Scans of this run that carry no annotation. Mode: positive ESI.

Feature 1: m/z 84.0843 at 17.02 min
69.0530 0.054
84.0808 1.000
84.0834 0.832

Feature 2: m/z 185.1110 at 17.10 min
84.0798 0.268
143.1167 0.131
166.9597 0.131
185.1091 0.935
185.1130 1.000

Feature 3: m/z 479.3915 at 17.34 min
88.1095 0.211
88.1121 0.314
88.1174 0.160
89.1150 0.103
421.2246 0.103
479.3926 1.000

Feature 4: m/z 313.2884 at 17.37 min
183.0255 0.163
239.0871 0.391
269.0330 0.391
269.0377 0.500
296.2659 0.217
313.2888 1.000

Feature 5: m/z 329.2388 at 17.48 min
98.9841 0.168
174.9884 0.277
174.9921 0.386
176.9864 0.168
250.9964 0.223
252.9880 0.223
252.9925 0.277
253.0015 0.386
329.2342 0.331
329.2419 1.000

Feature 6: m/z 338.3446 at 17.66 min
58.8928 0.098
59.0599 0.902
59.0675 1.000
59.0719 0.196
60.0587 0.304
60.0806 0.196
321.2988 0.196

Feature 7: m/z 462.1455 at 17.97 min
341.0142 0.167
376.8368 0.065
429.0776 0.199
429.0893 0.232
445.1017 0.167
445.1077 0.333
445.1136 0.601
445.1226 0.569
445.1315 0.333
445.1375 0.199
462.1422 1.000
462.1483 0.435

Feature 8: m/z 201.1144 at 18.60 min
98.9728 0.556
99.9775 0.444
142.0287 1.000
142.0337 1.000
142.0388 0.889
201.1116 0.889
201.1156 0.889

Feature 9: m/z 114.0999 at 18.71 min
55.0364 0.088
68.0485 0.088
69.0885 0.088
71.0863 0.088
72.0461 0.088
79.0528 0.088
79.0566 0.176
85.0751 0.088
86.0829 0.088
96.0817 0.088
97.0661 0.088
97.0758 0.088
114.0961 1.000
114.0991 0.456

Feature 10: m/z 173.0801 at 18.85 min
89.0362 0.216
131.0809 0.487
131.0857 0.270
154.9343 0.216
173.0775 0.487
173.0831 1.000

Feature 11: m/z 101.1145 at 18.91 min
54.9903 0.049
59.0611 0.353
59.0666 0.500
82.9964 0.147
101.1108 1.000

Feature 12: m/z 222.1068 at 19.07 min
163.0773 0.216
163.0899 0.108
178.1231 0.108
180.0422 0.108
180.9762 0.487
180.9800 0.541
180.9838 0.270
181.0085 0.162
222.1056 0.487
222.1098 1.000

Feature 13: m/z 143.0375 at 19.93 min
82.9964 0.608
84.0798 0.608
84.0824 0.804
101.0057 1.000
101.1051 0.608
101.1080 0.804
143.0372 0.392

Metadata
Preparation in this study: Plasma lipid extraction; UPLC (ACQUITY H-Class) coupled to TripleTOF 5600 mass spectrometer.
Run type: pooled QC
Title: Comparable plasma lipid changes in patients with high-grade cervical intraepithelial neoplasia and patients with cervical cancer
Accession: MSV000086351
